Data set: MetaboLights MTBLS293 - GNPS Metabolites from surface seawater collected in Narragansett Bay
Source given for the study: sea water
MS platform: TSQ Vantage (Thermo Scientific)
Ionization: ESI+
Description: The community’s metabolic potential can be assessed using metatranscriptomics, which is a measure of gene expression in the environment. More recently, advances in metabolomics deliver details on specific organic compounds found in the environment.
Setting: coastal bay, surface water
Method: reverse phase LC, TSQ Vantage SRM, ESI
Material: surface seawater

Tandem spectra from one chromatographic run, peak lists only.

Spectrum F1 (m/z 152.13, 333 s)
83.16 0.11, 89.00 0.05
90.01 0.10, 106.97 0.15
107.82 0.57, 109.13 0.08
109.88 0.13, 111.05 0.47
111.92 0.23, 120.28 0.04
124.02 0.37, 125.13 0.27
130.89 0.23, 131.78 0.09
134.07 0.39, 134.89 1.00
140.17 0.16, 152.14 0.54

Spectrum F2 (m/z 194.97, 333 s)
57.89 0.05, 88.91 0.39
107.00 0.05, 132.95 0.38
135.03 0.26, 137.98 0.11
151.06 0.09, 152.89 0.07
153.89 1.00, 166.01 0.11
176.98 0.32, 195.07 0.06

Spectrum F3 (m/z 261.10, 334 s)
215.14 0.08, 218.98 1.00
219.88 0.15, 243.11 0.16

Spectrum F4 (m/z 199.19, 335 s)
81.02 0.06, 82.05 0.04
82.93 0.08, 84.06 0.06
94.91 0.05, 97.07 0.07
97.97 0.07, 100.04 0.06
111.03 0.05, 122.03 0.08
126.00 0.04, 157.93 1.00
181.07 0.28, 189.78 0.07
199.09 0.81

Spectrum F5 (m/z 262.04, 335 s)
116.07 0.06, 153.04 0.08
172.95 0.05, 179.08 0.06
191.26 0.08, 205.08 0.06
215.57 0.06, 217.13 0.14
219.09 0.12, 220.11 0.65
221.02 1.00, 227.24 0.05
243.15 0.18, 243.68 0.05
244.18 0.42, 245.05 0.21
261.87 0.17, 262.39 0.08

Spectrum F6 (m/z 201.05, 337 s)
94.81 0.07, 111.02 0.08
114.07 0.18, 122.26 0.14
125.11 0.07, 128.91 0.47
141.12 0.14, 150.89 0.21
155.09 0.25, 156.12 0.18
156.89 0.15, 158.83 0.20
159.84 0.47, 164.95 0.15
169.16 0.12, 183.11 1.00
184.07 0.15, 201.11 0.15

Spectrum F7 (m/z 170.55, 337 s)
71.78 0.17, 88.48 0.04
88.99 1.00, 129.00 0.04
143.11 0.05, 151.89 0.13
153.09 0.10

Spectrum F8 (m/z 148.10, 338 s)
79.13 0.07, 86.02 0.25
88.07 0.18, 102.08 0.23
105.11 0.26, 120.95 0.15
127.45 0.20, 130.05 1.00
130.92 0.34, 136.48 0.20
139.15 0.13, 148.12 0.80

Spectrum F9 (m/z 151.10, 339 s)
88.90 1.00, 106.96 0.12
109.93 0.60, 111.04 0.05
123.06 0.07, 124.03 0.05
129.41 0.06, 129.95 0.46
130.50 0.22, 132.97 0.70
133.97 0.07, 138.38 0.11
139.06 0.21, 151.01 0.11

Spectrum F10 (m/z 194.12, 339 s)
57.94 0.04, 134.90 0.25
151.89 0.08, 152.91 1.00
166.03 0.06, 176.04 0.07
177.10 0.07, 194.09 0.12

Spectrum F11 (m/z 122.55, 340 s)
57.96 0.14, 74.95 0.28
78.95 0.47, 80.95 0.55
82.17 0.10, 87.78 0.21
88.95 0.08, 89.78 0.09
93.92 0.30, 95.17 0.82
101.38 0.92, 101.99 0.17
103.84 0.18, 105.10 0.39
106.05 1.00, 110.35 0.58
110.90 0.42, 111.89 0.24

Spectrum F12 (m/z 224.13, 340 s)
121.04 0.12, 164.94 0.74
166.19 0.07, 177.10 0.16
178.00 0.83, 179.81 0.06
182.87 1.00, 188.21 0.07
200.80 0.06, 204.05 0.05
205.99 0.15, 207.09 0.30
208.14 0.04, 224.08 0.10

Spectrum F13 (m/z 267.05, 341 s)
81.01 0.08, 99.01 0.06
177.03 0.06, 191.22 0.14
193.39 0.12, 198.53 0.06
207.18 0.10, 210.34 0.12
211.05 0.13, 214.06 0.11
220.07 0.11, 221.04 1.00
223.20 0.14, 225.83 0.69
230.95 0.24, 231.52 0.06
249.16 0.83, 250.11 0.25

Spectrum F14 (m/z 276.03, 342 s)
146.88 0.07, 187.17 0.07
197.18 0.12, 215.03 0.06
218.01 0.07, 230.22 0.08
231.11 0.12, 234.82 1.00
249.09 0.07, 253.08 0.16
258.13 0.32, 258.97 0.32
267.28 0.05

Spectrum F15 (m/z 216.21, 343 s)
98.77 0.06, 127.16 0.09
131.07 0.12, 154.83 0.06
165.08 0.08, 169.95 0.26
171.12 0.23, 172.32 0.13
173.94 0.12, 174.88 1.00
179.06 0.05, 189.06 0.07
194.65 0.10, 198.06 0.26
198.90 0.30, 206.90 0.11
210.22 0.12, 216.19 0.43

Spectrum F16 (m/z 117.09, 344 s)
56.10 0.05, 58.91 0.30
59.81 0.06, 72.02 0.33
73.03 0.21, 73.93 0.37
75.02 0.87, 75.92 0.27
83.97 0.08, 87.97 0.06
89.00 0.15, 89.96 0.04
95.84 1.00, 96.52 0.14
98.95 0.80, 100.05 0.74
104.95 0.53, 105.97 0.10

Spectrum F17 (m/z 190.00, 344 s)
97.23 0.07, 100.08 0.05
133.19 0.15, 134.08 0.09
147.24 0.07, 148.15 0.07
148.88 1.00, 155.03 0.06
157.04 0.07, 157.86 0.13
162.22 0.09, 163.25 0.05
166.90 0.23, 169.75 0.08
171.09 0.09, 172.00 0.15
173.13 0.32, 180.99 0.26

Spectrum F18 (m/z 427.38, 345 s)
128.97 0.16, 268.97 1.00
287.07 0.23, 390.89 0.06
409.29 0.10, 410.09 0.06

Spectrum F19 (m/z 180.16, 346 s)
87.88 0.24, 89.93 0.46
105.91 0.10, 113.26 0.11
117.10 0.16, 121.97 0.16
134.18 0.37, 134.83 0.13
136.94 1.00, 138.12 0.41
138.99 0.62, 141.94 0.12
152.00 0.43, 153.21 0.24
162.08 0.82, 163.10 0.52
170.52 0.12, 180.03 0.40

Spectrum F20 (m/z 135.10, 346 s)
72.89 0.50, 88.88 1.00
106.90 0.06, 117.01 0.66

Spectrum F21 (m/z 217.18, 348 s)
73.08 0.59, 98.88 0.37
111.10 0.41, 118.08 0.20
127.00 0.84, 129.03 0.25
144.95 0.39, 154.98 0.59
161.14 0.43, 170.91 1.00
172.99 0.75, 174.86 0.99
176.02 0.52, 185.05 0.62
189.12 0.34, 198.98 0.92
199.98 0.48, 217.20 0.52

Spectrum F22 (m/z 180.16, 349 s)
99.02 0.06, 125.05 0.05
135.08 0.06, 136.88 0.05
137.98 0.05, 139.84 1.00
145.07 0.10, 152.96 0.08
154.27 0.13, 163.14 0.41
164.04 0.09

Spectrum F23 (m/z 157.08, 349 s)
58.01 0.07, 74.89 0.04
96.99 0.18, 101.12 0.03
111.03 0.06, 112.03 0.03
113.07 0.09, 113.95 0.08
115.86 0.54, 129.18 0.08
130.16 0.04, 138.95 0.67
140.00 0.06, 147.79 0.09
156.98 1.00

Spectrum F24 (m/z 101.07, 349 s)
54.80 0.06, 57.95 0.08
58.75 0.53, 59.94 1.00
73.09 0.12, 83.04 0.34
83.96 0.06

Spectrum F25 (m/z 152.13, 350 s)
97.05 0.04, 107.06 0.05
108.94 0.09, 112.05 0.08
124.95 0.22, 134.92 0.43
135.97 1.00

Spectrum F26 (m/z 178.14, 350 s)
87.99 1.00, 105.00 0.07
115.98 0.64, 122.12 0.08
131.96 0.14, 135.83 0.17
142.02 0.04, 149.14 0.09
149.91 0.23, 158.11 0.23
160.04 0.17, 168.41 0.34
169.11 0.09, 177.97 0.05

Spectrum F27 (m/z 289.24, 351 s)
127.15 0.06, 133.12 0.08
145.08 0.22, 155.83 0.09
167.15 0.09, 194.83 0.13
216.94 0.09, 218.16 0.17
219.28 0.38, 229.06 0.08
242.98 0.91, 248.00 0.47
260.88 0.21, 265.65 0.15
266.55 0.24, 271.07 1.00
272.12 0.13, 289.00 0.08

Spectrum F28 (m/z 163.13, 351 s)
72.96 0.09, 90.91 0.25
107.02 0.13, 117.01 0.06
119.86 0.04, 120.91 1.00
121.90 0.28, 136.01 0.04
138.84 0.12, 139.91 0.12
144.98 0.21, 163.12 0.21

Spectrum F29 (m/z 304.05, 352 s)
150.99 0.13, 173.23 0.25
191.18 0.11, 192.12 0.30
241.09 0.07, 245.16 0.14
250.37 0.09, 258.19 0.19
259.08 0.16, 262.77 1.00
267.74 0.10, 280.74 0.12
283.16 0.12, 284.97 0.30
285.47 0.26, 286.28 0.45
287.12 0.36, 287.96 0.20

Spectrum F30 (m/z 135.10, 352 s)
72.87 0.22, 73.86 0.50
88.92 0.47, 89.93 0.88
118.01 1.00

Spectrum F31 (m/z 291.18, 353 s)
99.06 0.05, 157.06 1.00
163.22 0.05, 181.14 0.06
207.00 0.05, 213.03 0.06
239.24 0.07, 244.92 0.07
249.06 0.10, 255.08 0.10
273.12 0.29, 276.22 0.04
280.16 0.07

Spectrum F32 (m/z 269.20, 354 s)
80.93 0.07, 106.90 0.15
135.04 1.00, 136.90 0.08
148.83 0.06, 152.84 0.07
155.07 0.29, 179.75 0.10
193.25 0.08, 209.37 0.05
215.03 0.16, 226.09 0.08
230.98 0.21, 232.80 0.20
240.32 0.15, 245.15 0.05
251.07 0.68, 259.76 0.12

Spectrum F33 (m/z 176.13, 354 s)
76.95 0.07, 88.67 0.05
129.91 0.13, 133.93 0.07
134.87 0.05, 145.97 1.00
146.59 0.08, 154.75 0.49
155.42 0.05, 158.03 0.47
158.94 0.16, 164.13 0.05
166.89 0.71, 167.57 0.10

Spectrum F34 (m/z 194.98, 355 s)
57.83 0.04, 89.00 0.19
132.95 0.15, 134.97 0.28
138.03 0.10, 151.10 0.08
153.03 0.04, 153.86 1.00
176.05 0.06, 177.05 0.28
195.03 0.09

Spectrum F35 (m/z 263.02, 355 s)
216.92 1.00, 219.01 0.06
221.04 0.05, 234.69 0.15
245.11 0.18

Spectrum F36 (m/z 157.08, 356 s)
101.93 0.09, 106.86 0.33
116.80 1.00, 139.94 0.04

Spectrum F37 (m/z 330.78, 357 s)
116.12 0.27, 147.81 0.25
181.56 0.17, 217.05 1.00
224.09 0.14, 236.78 0.36
252.15 0.24, 258.96 0.14
271.34 0.42, 284.93 0.38
286.22 0.17, 289.12 0.23
293.07 0.20, 294.97 0.17
302.93 0.24, 312.23 0.35
313.07 0.46, 318.95 0.16

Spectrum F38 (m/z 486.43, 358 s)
269.12 0.21, 309.03 0.25
338.76 0.23, 369.04 0.36
373.28 0.14, 387.22 0.17
388.03 0.17, 412.37 0.17
423.47 0.13, 424.79 0.83
433.76 0.45, 439.70 0.19
441.02 0.80, 443.02 0.38
450.88 0.14, 467.93 0.98
468.69 0.36, 469.29 1.00

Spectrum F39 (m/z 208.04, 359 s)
74.01 0.04, 147.98 0.05
148.89 0.33, 149.97 0.08
153.34 0.06, 162.22 0.10
164.05 0.04, 165.00 0.05
166.06 0.12, 166.92 1.00
172.07 0.05, 180.13 0.04
185.01 0.16, 187.73 0.05
190.01 0.34, 191.02 0.29
199.15 0.13

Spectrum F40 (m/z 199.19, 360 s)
82.93 0.08, 84.03 0.05
96.85 0.07, 97.92 0.06
110.97 0.08, 115.02 0.04
156.98 0.05, 157.93 1.00
163.09 0.06, 181.08 0.16
189.55 0.06, 190.11 0.08
199.15 0.62

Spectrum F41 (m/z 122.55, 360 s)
73.84 0.15, 78.97 0.68
80.82 0.19, 82.01 0.13
85.90 0.30, 87.99 0.44
95.01 1.00, 96.08 0.11
101.52 0.96, 102.09 0.15
103.94 0.37, 105.12 0.36
105.79 0.05, 106.97 0.08
110.71 0.15, 122.21 0.40

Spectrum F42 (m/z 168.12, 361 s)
109.04 0.13, 110.90 0.06
112.03 0.28, 123.13 0.05
125.90 0.82, 126.89 1.00
135.96 0.17, 140.00 0.10
141.15 0.05, 144.96 0.06
147.02 0.06, 149.83 0.94
151.03 0.96, 168.00 0.33

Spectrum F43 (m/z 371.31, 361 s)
110.91 0.14, 129.01 0.66
131.21 0.10, 147.01 1.00
172.94 0.07, 187.28 0.05
240.98 0.36, 252.09 0.05
258.95 0.95, 260.05 0.05
317.10 0.05, 325.12 0.08
327.08 0.05, 330.11 0.04
332.95 0.08, 335.39 0.12
348.84 0.06, 353.21 0.22

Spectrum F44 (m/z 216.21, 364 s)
118.01 0.05, 121.09 0.07
149.09 0.08, 155.87 0.11
159.94 0.07, 169.96 0.12
171.15 0.44, 174.21 0.10
174.94 1.00, 179.97 0.04
188.12 0.17, 192.84 0.08
194.88 0.06, 198.02 0.33
198.89 0.70, 199.44 0.14
211.00 0.06, 216.04 0.18

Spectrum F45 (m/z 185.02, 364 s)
102.98 0.05, 139.10 0.05
141.03 0.32, 142.99 0.06
143.89 1.00, 148.95 0.08
166.99 0.88, 168.14 0.16
172.48 0.05

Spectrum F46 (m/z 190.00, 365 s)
103.12 0.04, 106.08 0.05
107.09 0.06, 129.91 0.05
131.98 0.04, 143.16 0.04
144.98 0.04, 146.15 0.09
147.87 0.06, 149.03 1.00
166.91 0.11, 171.02 0.04
172.12 0.27, 173.03 0.30
181.14 0.14, 190.22 0.09

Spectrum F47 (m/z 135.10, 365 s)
72.89 0.49, 88.87 1.00
116.97 0.57

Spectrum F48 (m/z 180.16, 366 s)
90.00 0.07, 97.07 0.18
98.01 0.07, 103.83 0.09
120.09 0.11, 132.18 0.09
134.21 0.18, 135.04 0.35
137.24 0.31, 138.23 0.25
139.01 0.49, 152.01 0.16
152.93 0.42, 156.88 0.04
162.12 1.00, 163.20 0.41
165.22 0.20, 180.11 0.46

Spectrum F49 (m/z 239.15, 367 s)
88.91 0.41, 132.97 1.00
151.01 0.09, 177.01 0.24
195.19 0.11, 221.02 0.08

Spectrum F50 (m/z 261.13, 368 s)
218.98 1.00, 220.01 0.08
243.04 0.10, 261.16 0.90

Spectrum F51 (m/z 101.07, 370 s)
58.89 0.35, 59.88 1.00
72.98 0.10, 73.96 0.12
83.09 0.26, 83.93 0.06
89.55 0.04

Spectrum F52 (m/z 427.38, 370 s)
128.95 0.17, 269.05 1.00
287.11 0.32, 295.04 0.04
337.84 0.04, 390.90 0.12
392.15 0.05, 409.06 0.06

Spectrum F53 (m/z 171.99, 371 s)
71.91 0.12, 88.90 1.00
89.92 0.12, 125.87 0.50
130.92 0.05, 153.96 0.06
155.05 0.09, 172.09 0.12

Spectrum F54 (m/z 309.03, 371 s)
171.00 0.06, 185.33 0.07
197.07 0.08, 205.17 0.07
217.52 0.06, 239.26 0.07
243.05 0.09, 263.01 1.00
267.81 0.38, 272.76 0.21
276.97 0.06, 280.37 0.06
282.00 0.06, 285.14 0.05
291.12 0.45, 299.83 0.90
300.75 0.08, 301.93 0.05

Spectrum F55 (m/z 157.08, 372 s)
71.97 0.05, 83.13 0.04
97.02 0.18, 110.96 0.19
113.01 0.10, 114.01 0.11
115.82 0.70, 136.55 0.11
138.94 1.00, 140.05 0.10
147.35 0.04, 148.05 0.07
156.94 0.31

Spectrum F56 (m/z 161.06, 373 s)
72.96 0.05, 90.80 0.14
106.98 0.09, 120.02 0.07
120.86 1.00, 122.00 0.16
139.08 0.10, 145.03 0.07

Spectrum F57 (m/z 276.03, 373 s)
137.38 0.06, 161.08 0.09
168.07 0.05, 194.32 0.05
196.88 0.10, 213.05 0.07
232.26 0.12, 232.95 0.05
234.08 0.08, 234.86 1.00
240.70 0.10, 251.70 0.08
259.15 0.06, 276.28 0.11

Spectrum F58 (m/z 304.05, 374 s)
159.09 0.04, 164.28 0.05
170.19 0.10, 174.13 0.04
184.08 0.05, 228.12 0.06
231.99 0.05, 233.03 0.08
236.37 0.06, 243.87 0.06
257.08 0.06, 262.74 1.00
267.92 0.07, 275.41 0.07
280.82 0.47, 284.90 0.07
286.39 0.16, 286.96 0.15

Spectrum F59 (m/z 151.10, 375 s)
88.88 1.00, 106.98 0.13
109.87 0.53, 122.79 0.05
129.44 0.13, 130.12 0.98
132.92 0.54, 138.90 0.22
150.98 0.08

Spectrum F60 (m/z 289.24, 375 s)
111.05 0.10, 126.95 0.08
145.14 0.24, 155.96 0.06
157.01 0.09, 183.99 0.10
194.87 0.19, 199.90 0.25
200.42 0.10, 201.08 0.21
221.26 0.13, 242.92 0.35
246.98 0.15, 247.85 0.38
265.54 0.07, 271.16 1.00
271.95 0.13, 289.38 0.06

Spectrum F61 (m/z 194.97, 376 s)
88.91 0.15, 132.94 0.15
134.94 0.21, 137.96 0.10
151.13 0.04, 153.05 0.05
153.90 1.00, 176.95 0.15
195.13 0.14

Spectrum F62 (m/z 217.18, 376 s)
72.91 0.57, 98.90 0.25
110.87 0.20, 127.10 0.53
129.09 0.21, 145.02 0.32
154.95 0.88, 171.02 0.36
172.04 0.33, 173.11 0.68
174.99 0.97, 175.85 0.41
185.20 0.36, 189.00 0.19
198.98 1.00, 200.06 0.54
204.90 0.17, 217.19 0.24

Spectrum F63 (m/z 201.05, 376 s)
95.07 0.15, 109.11 0.09
110.95 0.16, 113.89 0.27
117.00 0.08, 128.97 0.52
140.98 0.10, 151.29 0.20
154.91 0.16, 156.16 0.10
158.08 0.17, 159.02 0.15
159.82 1.00, 169.16 0.14
180.55 0.08, 183.05 0.98
183.86 0.14, 201.16 0.17

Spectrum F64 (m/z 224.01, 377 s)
92.95 0.07, 164.87 0.42
173.14 0.07, 177.03 0.25
178.04 0.28, 181.01 0.05
182.88 1.00, 195.95 0.05
197.31 0.08, 200.89 0.11
205.14 0.14, 206.03 0.13
207.08 0.10, 208.12 0.06

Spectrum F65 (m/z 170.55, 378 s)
71.87 0.16, 88.91 1.00
97.83 0.05, 124.03 0.04
126.06 0.07, 129.00 0.05
152.01 0.22, 152.96 0.09

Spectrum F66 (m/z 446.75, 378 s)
214.04 0.11, 228.30 0.11
307.20 0.09, 326.90 0.51
327.45 0.21, 342.25 0.53
385.18 0.20, 387.16 0.44
392.47 0.51, 400.10 0.32
401.11 0.33, 409.62 0.13
411.21 0.09, 426.12 0.15
428.38 0.88, 429.07 1.00
438.28 0.14, 446.66 0.20

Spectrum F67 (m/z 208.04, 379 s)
69.12 0.07, 124.95 0.04
132.05 0.11, 149.07 0.17
152.08 0.15, 163.95 0.06
165.87 0.15, 166.88 1.00
175.90 0.05, 179.96 0.06
181.41 0.05, 183.70 0.05
184.94 0.17, 187.14 0.05
190.04 0.43, 190.83 0.15
208.17 0.23

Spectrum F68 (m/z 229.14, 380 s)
83.03 0.08, 94.93 0.05
128.94 0.25, 146.83 0.25
183.01 0.21, 187.06 0.11
187.95 0.13, 193.10 0.08
211.02 1.00, 229.25 0.05

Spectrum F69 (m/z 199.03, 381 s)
68.90 0.26, 72.06 0.12
80.92 0.28, 82.97 0.57
92.94 0.24, 94.94 0.24
96.99 0.46, 99.94 0.17
106.97 0.28, 110.99 0.24
114.01 0.12, 121.06 0.29
124.92 0.11, 128.03 0.15
134.98 0.11, 157.98 0.61
181.06 0.29, 199.16 1.00

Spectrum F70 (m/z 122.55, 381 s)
71.99 0.31, 79.03 0.52
79.95 0.12, 81.00 0.57
85.86 0.21, 88.21 0.12
90.11 0.11, 94.00 0.41
95.03 1.00, 101.42 0.69
102.24 0.99, 104.02 0.90
105.83 0.05, 108.19 0.12

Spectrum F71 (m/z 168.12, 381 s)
95.03 0.06, 108.96 0.06
111.08 0.10, 112.09 0.29
122.10 0.04, 123.99 0.04
125.87 0.50, 126.91 0.71
136.99 0.06, 138.04 0.10
140.12 0.06, 141.04 0.09
146.91 0.05, 147.53 0.09
149.92 0.86, 150.94 1.00
159.11 0.10, 167.98 0.21

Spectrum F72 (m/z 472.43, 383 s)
162.36 0.10, 221.20 0.12
229.12 0.24, 274.89 0.07
321.81 0.22, 339.26 0.17
381.72 0.34, 399.24 0.27
401.28 0.13, 416.35 0.29
419.71 0.40, 427.24 0.65
429.86 0.15, 430.85 0.33
435.46 0.56, 453.90 0.34
455.16 1.00

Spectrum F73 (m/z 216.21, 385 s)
114.74 0.05, 151.03 0.09
153.12 0.17, 160.09 0.05
169.76 0.21, 171.05 0.50
173.21 0.05, 174.89 0.60
178.34 0.10, 180.11 0.07
187.99 0.11, 192.73 0.12
198.12 0.50, 199.09 1.00
215.97 0.32

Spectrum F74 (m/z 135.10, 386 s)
72.91 0.46, 88.90 1.00
116.99 0.56
